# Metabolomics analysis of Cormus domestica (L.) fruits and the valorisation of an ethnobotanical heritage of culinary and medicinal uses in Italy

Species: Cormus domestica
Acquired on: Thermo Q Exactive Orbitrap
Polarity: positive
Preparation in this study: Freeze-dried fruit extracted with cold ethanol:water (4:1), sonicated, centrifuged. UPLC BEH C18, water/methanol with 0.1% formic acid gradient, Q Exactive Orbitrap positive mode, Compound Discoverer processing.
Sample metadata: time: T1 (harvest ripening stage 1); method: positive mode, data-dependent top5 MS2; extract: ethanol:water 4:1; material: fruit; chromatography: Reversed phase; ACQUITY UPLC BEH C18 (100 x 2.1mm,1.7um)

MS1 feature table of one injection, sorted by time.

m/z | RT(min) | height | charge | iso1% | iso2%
201.1124 | 4.89 | 7.0e5 | - | - | -
287.1465 | 4.89 | 5.3e5 | - | - | -
125.0388 | 4.91 | 3.5e6 | - | - | -
239.0888 | 4.91 | 3.1e6 | 1 | 10 | -
116.1069 | 4.91 | 9.7e5 | - | - | -
411.1988 | 4.91 | 9.6e5 | - | - | -
217.1064 | 4.91 | 8.8e5 | - | - | -
297.1673 | 4.91 | 6.6e5 | - | - | -
253.1409 | 4.92 | 2.7e6 | - | - | -
173.9847 | 4.92 | 2.7e6 | - | - | -
211.0938 | 4.92 | 2.6e6 | - | - | -
253.1045 | 4.92 | 2.2e6 | 1 | 12 | -
273.1307 | 4.92 | 8.2e5 | - | - | -
251.0889 | 4.94 | 6.8e6 | 1 | 11 | -
437.2355 | 4.94 | 4.6e6 | - | - | -
432.2801 | 4.94 | 2.3e6 | - | - | -
246.1335 | 4.94 | 2.1e6 | - | - | -
229.1070 | 4.94 | 1.9e6 | - | - | -
213.1120 | 4.94 | 1.4e6 | - | - | -
451.2148 | 4.94 | 1.3e6 | - | - | -
235.0940 | 4.94 | 1.3e6 | - | - | -
123.0439 | 4.94 | 8.2e5 | - | - | -
263.1253 | 4.94 | 6.7e5 | - | - | -
227.0887 | 4.95 | 1.9e6 | - | - | -
311.1940 | 4.95 | 1.9e6 | - | - | -
491.2097 | 4.95 | 1.6e6 | - | - | -
465.1941 | 4.95 | 1.0e6 | - | - | -
460.2387 | 4.95 | 7.7e5 | - | - | -
114.0913 | 4.96 | 4.6e6 | - | - | -
279.1703 | 4.96 | 1.0e6 | - | - | -
253.1311 | 4.96 | 8.3e5 | - | - | -
260.2332 | 4.96 | 6.9e5 | - | - | -
169.0498 | 4.96 | 6.6e5 | - | - | -
205.1070 | 4.96 | 6.5e5 | - | - | -
211.1329 | 4.98 | 1.8e6 | - | - | -
353.1570 | 4.98 | 1.1e6 | - | - | -
179.1067 | 4.98 | 7.6e5 | - | - | -
471.3540 | 4.98 | 7.3e5 | - | - | -
251.1252 | 4.99 | 6.0e6 | - | - | -
170.1174 | 4.99 | 4.2e6 | - | - | -
294.1911 | 4.99 | 3.7e6 | - | - | -
277.1046 | 4.99 | 2.8e6 | - | - | -
255.1208 | 4.99 | 2.7e6 | - | - | -
188.1280 | 4.99 | 2.3e6 | - | - | -
115.0389 | 4.99 | 2.0e6 | - | - | -
287.0891 | 4.99 | 1.4e6 | - | - | -
291.1200 | 4.99 | 1.2e6 | - | - | -
181.1221 | 4.99 | 1.1e6 | - | - | -
165.0911 | 4.99 | 9.6e5 | - | - | -
266.1597 | 4.99 | 9.5e5 | - | - | -
142.1226 | 4.99 | 8.3e5 | - | - | -
202.1436 | 4.99 | 7.0e5 | - | - | -
219.0991 | 4.99 | 6.4e5 | - | - | -
300.1805 | 4.99 | 5.3e5 | - | - | -
400.2176 | 5.00 | 4.3e6 | - | - | -
375.1988 | 5.00 | 1.1e6 | - | - | -
593.2204 | 5.00 | 9.7e5 | - | - | -
221.1144 | 5.00 | 9.3e5 | - | - | -
149.0596 | 5.00 | 7.4e5 | - | - | -
467.1432 | 5.00 | 7.0e5 | - | - | -
274.1648 | 5.02 | 2.7e6 | 1 | 15 | -
209.0781 | 5.02 | 2.2e6 | - | - | -
273.0869 | 5.02 | 1.9e6 | - | - | -
127.0752 | 5.02 | 1.9e6 | - | - | -
302.1961 | 5.02 | 1.9e6 | 1 | 18 | -
130.0649 | 5.02 | 1.6e6 | - | - | -
187.0965 | 5.02 | 1.1e6 | - | - | -
329.0533 | 5.02 | 9.9e5 | - | - | -
321.1308 | 5.02 | 5.7e5 | - | - | -
245.0919 | 5.03 | 2.7e6 | - | - | -
375.0498 | 5.03 | 1.6e6 | - | - | -
257.1383 | 5.03 | 1.2e6 | - | - | -
188.0704 | 5.03 | 6.7e5 | - | - | -
257.1720 | 5.03 | 5.9e5 | - | - | -
376.0351 | 5.03 | 5.7e5 | - | - | -
335.0614 | 5.03 | 5.4e5 | - | - | -
264.1441 | 5.04 | 3.4e6 | - | - | -
111.1168 | 5.04 | 1.5e6 | - | - | -
195.0653 | 5.04 | 1.1e6 | - | - | -
273.0757 | 5.04 | 7.2e5 | - | - | -
288.1805 | 5.04 | 7.1e5 | - | - | -
313.1621 | 5.06 | 6.1e6 | 1 | 16 | -
285.1308 | 5.06 | 5.9e6 | 1 | 14 | -
563.2098 | 5.06 | 4.2e6 | 1 | 25 | -
371.1675 | 5.06 | 2.9e6 | - | - | -
267.1678 | 5.06 | 9.2e5 | - | - | -
331.1538 | 5.06 | 8.4e5 | - | - | -
187.1328 | 5.06 | 7.8e5 | - | - | -
251.1252 | 5.07 | 6.3e6 | 1 | 13 | -
307.1151 | 5.07 | 3.3e6 | 1 | 14 | -
162.9915 | 5.07 | 1.3e6 | - | - | -
302.1598 | 5.07 | 1.1e6 | - | - | -
207.1379 | 5.07 | 1.1e6 | - | - | -
247.1303 | 5.07 | 5.8e5 | - | - | -
213.0731 | 5.08 | 2.0e6 | - | - | -
435.1283 | 5.08 | 1.3e6 | 1 | 18 | -
198.1276 | 5.08 | 5.6e5 | - | - | -
237.1097 | 5.10 | 2.1e6 | - | - | -
438.0852 | 5.10 | 1.7e6 | - | - | -
455.1314 | 5.10 | 1.7e6 | - | - | -
123.0439 | 5.10 | 7.5e5 | - | - | -
265.1045 | 5.11 | 2.7e6 | 1 | 13 | -
257.0420 | 5.11 | 1.7e6 | - | - | -
299.1828 | 5.11 | 1.1e6 | - | - | -
153.0546 | 5.11 | 1.0e6 | - | - | -
303.0387 | 5.11 | 6.5e5 | - | - | -
323.1117 | 5.11 | 5.9e5 | - | - | -
341.1570 | 5.12 | 4.2e6 | 1 | 16 | -
278.2114 | 5.12 | 4.1e6 | - | - | -
115.0389 | 5.12 | 1.8e6 | - | - | -
357.1518 | 5.12 | 1.5e6 | 1 | 15 | -
213.1457 | 5.12 | 1.4e6 | - | - | -
355.1726 | 5.12 | 1.2e6 | - | - | -
295.1152 | 5.12 | 1.1e6 | - | - | -
575.2097 | 5.14 | 4.9e6 | 1 | 30 | -
283.1515 | 5.14 | 4.6e6 | 1 | 15 | -
279.1203 | 5.14 | 3.4e6 | 1 | 13 | -
570.2544 | 5.14 | 1.6e6 | - | - | -
290.1961 | 5.14 | 1.0e6 | - | - | -
274.1648 | 5.14 | 7.8e5 | - | - | -
336.2015 | 5.14 | 6.2e5 | - | - | -
379.0998 | 5.15 | 3.4e6 | - | - | -
218.1386 | 5.15 | 2.3e6 | - | - | -
374.1444 | 5.15 | 2.2e6 | - | - | -
405.1730 | 5.15 | 1.9e6 | - | - | -
253.1408 | 5.15 | 1.2e6 | - | - | -
246.1699 | 5.15 | 9.7e5 | - | - | -
231.0495 | 5.15 | 8.9e5 | - | - | -
400.2176 | 5.15 | 7.3e5 | - | - | -
481.2618 | 5.17 | 3.5e6 | - | - | -
294.1911 | 5.17 | 3.2e6 | - | - | -
239.0888 | 5.17 | 2.1e6 | - | - | -
279.1703 | 5.17 | 2.0e6 | - | - | -
197.1173 | 5.17 | 1.8e6 | - | - | -
266.1598 | 5.17 | 1.2e6 | - | - | -
201.1122 | 5.17 | 1.2e6 | - | - | -
287.0891 | 5.17 | 8.5e5 | - | - | -
387.1988 | 5.17 | 7.5e5 | - | - | -
495.2414 | 5.18 | 1.3e6 | - | - | -
457.1104 | 5.18 | 9.8e5 | - | - | -
299.1467 | 5.18 | 7.6e5 | - | - | -
309.1308 | 5.19 | 2.6e6 | 1 | 16 | -
517.2251 | 5.19 | 1.7e6 | 1 | 27 | -
579.1707 | 5.21 | 2.6e6 | - | - | -
297.1309 | 5.21 | 2.0e6 | 1 | 16 | -
207.0988 | 5.21 | 1.5e6 | - | - | -
389.2168 | 5.21 | 1.0e6 | - | - | -
337.1256 | 5.21 | 8.0e5 | - | - | -
123.0439 | 5.21 | 7.9e5 | - | - | -
243.1206 | 5.21 | 6.7e5 | - | - | -
167.1066 | 5.22 | 6.0e6 | 1 | 11 | -
575.2098 | 5.22 | 3.5e6 | - | - | -
364.1965 | 5.22 | 3.4e6 | - | - | -
227.1277 | 5.22 | 3.0e6 | 1 | 12 | -
121.1011 | 5.22 | 2.0e6 | - | - | -
411.1988 | 5.22 | 1.4e6 | - | - | -
209.1535 | 5.22 | 1.2e6 | - | - | -
162.9915 | 5.22 | 1.2e6 | - | - | -
202.1437 | 5.22 | 1.1e6 | - | - | -
149.0960 | 5.22 | 7.6e5 | - | - | -
255.1565 | 5.22 | 7.1e5 | - | - | -
406.2312 | 5.22 | 6.4e5 | - | - | -
272.1855 | 5.22 | 6.1e5 | - | - | -
244.1542 | 5.23 | 6.8e5 | - | - | -
438.2573 | 5.23 | 6.1e5 | - | - | -
177.0545 | 5.25 | 2.7e6 | - | - | -
209.0811 | 5.25 | 1.5e6 | - | - | -
357.1519 | 5.25 | 1.4e6 | - | - | -
333.0580 | 5.25 | 1.0e6 | - | - | -
194.1151 | 5.25 | 5.3e5 | - | - | -
461.1991 | 5.26 | 4.4e6 | 1 | 22 | -
127.1116 | 5.26 | 4.2e6 | - | - | -
213.1094 | 5.26 | 3.5e6 | - | - | -
290.1962 | 5.26 | 3.1e6 | 1 | 12 | -
279.1703 | 5.26 | 2.3e6 | 1 | 25 | -
262.1649 | 5.26 | 2.0e6 | - | - | -
324.2016 | 5.26 | 1.5e6 | - | - | -
307.1751 | 5.26 | 1.3e6 | - | - | -
172.1331 | 5.26 | 9.0e5 | - | - | -
391.1273 | 5.26 | 8.0e5 | - | - | -
345.1310 | 5.26 | 8.0e5 | - | - | -
439.2173 | 5.26 | 7.7e5 | - | - | -
145.1222 | 5.26 | 7.4e5 | - | - | -
83.0854 | 5.26 | 7.2e5 | - | - | -
283.0942 | 5.26 | 6.4e5 | - | - | -
285.1308 | 5.27 | 4.8e6 | 1 | 13 | -
345.1519 | 5.27 | 2.3e6 | - | - | -
134.9964 | 5.29 | 5.0e6 | - | - | -
207.1378 | 5.29 | 2.8e6 | - | - | -
253.1045 | 5.29 | 2.1e6 | - | - | -
495.1835 | 5.29 | 2.0e6 | - | - | -
473.2015 | 5.29 | 1.9e6 | - | - | -
265.1409 | 5.29 | 1.0e6 | - | - | -
182.1902 | 5.29 | 5.4e5 | - | - | -
197.1173 | 5.30 | 2.2e6 | - | - | -
181.0831 | 5.30 | 2.2e6 | - | - | -
143.0337 | 5.30 | 1.3e6 | - | - | -
162.9915 | 5.30 | 1.3e6 | - | - | -
281.0996 | 5.30 | 1.1e6 | - | - | -
523.3466 | 5.30 | 8.5e5 | - | - | -
491.3202 | 5.30 | 8.2e5 | - | - | -
469.3383 | 5.30 | 6.2e5 | - | - | -
159.1015 | 5.30 | 5.3e5 | - | - | -
261.1097 | 5.31 | 1.3e6 | - | - | -
279.1569 | 5.31 | 8.2e5 | - | - | -
256.1542 | 5.31 | 6.0e5 | - | - | -
284.1856 | 5.31 | 5.3e5 | - | - | -
265.1046 | 5.33 | 2.0e6 | - | - | -
331.1364 | 5.33 | 6.9e5 | - | - | -
331.1536 | 5.33 | 5.4e5 | - | - | -
348.7727 | 5.34 | 2.2e6 | - | - | -
213.1458 | 5.34 | 1.9e6 | - | - | -
149.0596 | 5.34 | 1.8e6 | - | - | -
431.1523 | 5.34 | 9.6e5 | - | - | -
545.1991 | 5.34 | 8.3e5 | - | - | -
269.0995 | 5.34 | 7.3e5 | - | - | -
369.1519 | 5.36 | 2.7e6 | - | - | -
470.3701 | 5.36 | 2.3e6 | - | - | -
215.1279 | 5.36 | 1.0e6 | - | - | -
173.1535 | 5.36 | 7.0e5 | - | - | -
525.2881 | 5.37 | 2.8e6 | - | - | -
232.1542 | 5.37 | 2.4e6 | - | - | -
219.1016 | 5.37 | 2.2e6 | - | - | -
498.4012 | 5.37 | 1.9e6 | - | - | -
239.0888 | 5.37 | 1.6e6 | - | - | -
491.2992 | 5.37 | 8.7e5 | - | - | -
227.1752 | 5.37 | 6.6e5 | - | - | -
197.0781 | 5.38 | 1.7e6 | - | - | -
181.1221 | 5.38 | 1.3e6 | - | - | -
157.0859 | 5.38 | 1.0e6 | - | - | -
171.1019 | 5.38 | 9.9e5 | - | - | -
285.1308 | 5.40 | 3.8e6 | - | - | -
503.2097 | 5.40 | 3.1e6 | 1 | 21 | -
173.9848 | 5.40 | 2.9e6 | - | - | -
357.1518 | 5.40 | 1.8e6 | - | - | -
287.1464 | 5.40 | 1.4e6 | - | - | -
162.9914 | 5.40 | 1.3e6 | - | - | -
337.1620 | 5.40 | 1.2e6 | - | - | -
195.0623 | 5.40 | 1.1e6 | - | - | -
305.1359 | 5.40 | 7.1e5 | - | - | -
311.1464 | 5.41 | 2.8e6 | 1 | 14 | -
221.1145 | 5.41 | 2.2e6 | 1 | 12 | -
211.0937 | 5.41 | 1.8e6 | - | - | -
343.1363 | 5.41 | 1.7e6 | - | - | -
115.0389 | 5.41 | 1.5e6 | - | - | -
143.0337 | 5.41 | 1.2e6 | - | - | -
417.1730 | 5.41 | 1.1e6 | - | - | -
461.1438 | 5.41 | 9.5e5 | - | - | -
290.1961 | 5.41 | 8.6e5 | - | - | -
373.1831 | 5.41 | 6.5e5 | - | - | -
336.2015 | 5.42 | 7.2e5 | - | - | -
449.1781 | 5.42 | 6.2e5 | - | - | -
292.7226 | 5.44 | 3.5e6 | 2 | 31 | -
584.4379 | 5.44 | 2.0e6 | - | - | -
297.1308 | 5.44 | 1.1e6 | - | - | -
277.1046 | 5.44 | 5.4e5 | - | - | -
281.0995 | 5.45 | 2.2e6 | - | - | -
401.1569 | 5.45 | 1.3e6 | - | - | -
352.2327 | 5.45 | 9.6e5 | - | - | -
345.1309 | 5.45 | 9.3e5 | - | - | -
324.2015 | 5.45 | 8.8e5 | - | - | -
276.1441 | 5.45 | 6.1e5 | - | - | -
453.1728 | 5.47 | 4.7e6 | - | - | -
371.1675 | 5.47 | 4.2e6 | 1 | 17 | -
246.1699 | 5.47 | 2.6e6 | - | - | -
274.2012 | 5.47 | 2.3e6 | - | - | -
448.2175 | 5.47 | 2.2e6 | - | - | -
229.1430 | 5.47 | 2.1e6 | - | - | -
327.1413 | 5.47 | 1.6e6 | - | - | -
257.1721 | 5.47 | 1.4e6 | - | - | -
162.9915 | 5.47 | 1.3e6 | - | - | -
193.1223 | 5.47 | 1.2e6 | - | - | -
211.1329 | 5.47 | 1.2e6 | - | - | -
267.0993 | 5.47 | 6.1e5 | - | - | -
369.1518 | 5.48 | 2.0e6 | - | - | -
411.1987 | 5.48 | 1.0e6 | - | - | -
209.1535 | 5.48 | 9.1e5 | - | - | -
327.1777 | 5.49 | 7.8e5 | - | - | -
171.1378 | 5.49 | 7.0e5 | - | - | -
549.0549 | 5.49 | 5.3e5 | - | - | -
269.1358 | 5.51 | 1.9e6 | - | - | -
268.0415 | 5.51 | 1.9e6 | - | - | -
339.1413 | 5.51 | 1.4e6 | - | - | -
482.2593 | 5.51 | 1.3e6 | - | - | -
951.1793 | 5.51 | 1.3e6 | - | - | -
301.0342 | 5.51 | 1.3e6 | - | - | -
272.5416 | 5.51 | 1.2e6 | - | - | -
267.1589 | 5.51 | 1.1e6 | - | - | -
123.0439 | 5.51 | 7.2e5 | - | - | -
219.1017 | 5.51 | 5.3e5 | - | - | -
260.1855 | 5.52 | 4.1e6 | 1 | 14 | -
232.1541 | 5.52 | 2.2e6 | - | - | -
97.0647 | 5.52 | 1.6e6 | - | - | -
215.1278 | 5.52 | 1.2e6 | - | - | -
179.1067 | 5.52 | 6.8e5 | - | - | -
253.0834 | 5.52 | 5.6e5 | - | - | -
281.1358 | 5.53 | 1.7e6 | 1 | 18 | -
207.0988 | 5.53 | 1.4e6 | - | - | -
289.1644 | 5.53 | 1.2e6 | - | - | -
191.0675 | 5.53 | 6.5e5 | - | - | -
345.1518 | 5.55 | 3.6e6 | - | - | -
597.2307 | 5.55 | 6.0e5 | - | - | -
599.1968 | 5.56 | 2.4e6 | - | - | -
569.3140 | 5.56 | 1.7e6 | - | - | -
325.0572 | 5.56 | 1.4e6 | - | - | -
258.1698 | 5.56 | 1.4e6 | - | - | -
621.1787 | 5.56 | 1.2e6 | - | - | -
286.2012 | 5.56 | 1.1e6 | - | - | -
564.3588 | 5.56 | 1.1e6 | - | - | -
140.0681 | 5.56 | 9.2e5 | - | - | -
371.1674 | 5.58 | 5.3e6 | 1 | 19 | -
325.1256 | 5.58 | 1.3e6 | - | - | -
285.1673 | 5.58 | 7.1e5 | - | - | -
359.1674 | 5.58 | 6.2e5 | - | - | -
135.1167 | 5.59 | 5.0e6 | 1 | 11 | -
153.1272 | 5.59 | 1.9e6 | - | - | -
243.0758 | 5.59 | 1.8e6 | - | - | -
129.0908 | 5.59 | 1.2e6 | - | - | -
305.1358 | 5.59 | 7.6e5 | - | - | -
383.1674 | 5.59 | 7.2e5 | - | - | -
211.0937 | 5.60 | 3.2e6 | - | - | -
249.1095 | 5.60 | 2.7e6 | - | - | -
271.1514 | 5.60 | 2.3e6 | 1 | 15 | -
235.0938 | 5.60 | 1.3e6 | - | - | -
399.1987 | 5.60 | 9.0e5 | - | - | -
213.1121 | 5.60 | 8.3e5 | - | - | -
244.1542 | 5.60 | 5.4e5 | - | - | -
134.9963 | 5.62 | 5.5e6 | - | - | -
115.0388 | 5.62 | 1.4e6 | - | - | -
162.9915 | 5.62 | 1.4e6 | - | - | -
171.9789 | 5.62 | 8.8e5 | - | - | -
272.1854 | 5.62 | 6.7e5 | - | - | -
350.2171 | 5.62 | 5.6e5 | - | - | -
205.0568 | 5.62 | 5.5e5 | - | - | -
341.1569 | 5.63 | 4.8e6 | 1 | 15 | -
263.1252 | 5.63 | 2.0e6 | 1 | 16 | -
332.2582 | 5.63 | 1.3e6 | - | - | -
336.2014 | 5.63 | 1.1e6 | - | - | -
339.7674 | 5.63 | 1.0e6 | - | - | -
241.1433 | 5.63 | 7.5e5 | - | - | -
273.0755 | 5.63 | 6.2e5 | - | - | -
435.1284 | 5.63 | 5.9e5 | - | - | -
364.2326 | 5.63 | 5.4e5 | - | - | -
437.1440 | 5.64 | 4.2e6 | 1 | 23 | -
169.1222 | 5.64 | 3.9e6 | 1 | 11 | -
459.1259 | 5.64 | 2.7e6 | - | - | -
277.1409 | 5.64 | 1.9e6 | - | - | -
255.1588 | 5.64 | 1.2e6 | - | - | -
229.0746 | 5.67 | 5.8e6 | 1 | 9 | -
449.1991 | 5.67 | 4.1e6 | 1 | 18 | -
83.0854 | 5.67 | 2.7e6 | - | - | -
487.2147 | 5.67 | 2.5e6 | 1 | 22 | -
253.0411 | 5.67 | 2.5e6 | - | - | -
245.0470 | 5.67 | 2.3e6 | - | - | -
444.2436 | 5.67 | 2.1e6 | - | - | -
405.3146 | 5.67 | 1.9e6 | - | - | -
324.2015 | 5.67 | 1.8e6 | - | - | -
352.2328 | 5.67 | 1.4e6 | - | - | -
325.1620 | 5.67 | 1.4e6 | - | - | -
255.0380 | 5.67 | 1.4e6 | - | - | -
207.1589 | 5.67 | 1.3e6 | - | - | -
416.3055 | 5.67 | 1.3e6 | - | - | -
143.0337 | 5.67 | 1.3e6 | - | - | -
345.1308 | 5.67 | 1.2e6 | - | - | -
257.0367 | 5.67 | 1.1e6 | - | - | -
213.0970 | 5.67 | 9.0e5 | - | - | -
145.1222 | 5.67 | 7.6e5 | - | - | -
261.1096 | 5.67 | 7.4e5 | - | - | -
261.1009 | 5.67 | 7.1e5 | - | - | -
247.0473 | 5.67 | 6.7e5 | - | - | -
482.2592 | 5.67 | 6.4e5 | - | - | -
174.1487 | 5.67 | 5.9e5 | - | - | -
85.0647 | 5.67 | 5.5e5 | - | - | -
252.2168 | 5.67 | 5.4e5 | - | - | -
229.1408 | 5.68 | 6.0e6 | 1 | 11 | -
243.1702 | 5.68 | 4.6e6 | - | - | -
371.1674 | 5.68 | 1.6e6 | 1 | 19 | -
387.1987 | 5.68 | 1.1e6 | - | - | -
251.0888 | 5.68 | 7.4e5 | - | - | -
81.0698 | 5.68 | 6.2e5 | - | - | -
493.2252 | 5.70 | 3.1e6 | 1 | 24 | -
471.2434 | 5.70 | 1.5e6 | - | - | -
213.1458 | 5.71 | 4.6e6 | 1 | 9 | -
173.1535 | 5.71 | 1.6e6 | - | - | -
427.1572 | 5.71 | 1.6e6 | - | - | -
279.1567 | 5.71 | 1.1e6 | - | - | -
165.0911 | 5.71 | 8.4e5 | - | - | -
291.1200 | 5.71 | 6.2e5 | - | - | -
191.1640 | 5.71 | 5.9e5 | - | - | -
111.1167 | 5.71 | 5.8e5 | - | - | -
155.1429 | 5.71 | 5.5e5 | - | - | -
415.1936 | 5.73 | 9.0e5 | - | - | -
161.0960 | 5.73 | 7.4e5 | - | - | -
292.2270 | 5.74 | 3.5e6 | - | - | -
461.1778 | 5.74 | 1.8e6 | - | - | -
103.0752 | 5.74 | 1.1e6 | - | - | -
341.1932 | 5.74 | 8.9e5 | - | - | -
359.1310 | 5.74 | 8.6e5 | - | - | -
354.1756 | 5.74 | 7.0e5 | - | - | -
211.1316 | 5.74 | 5.3e5 | - | - | -
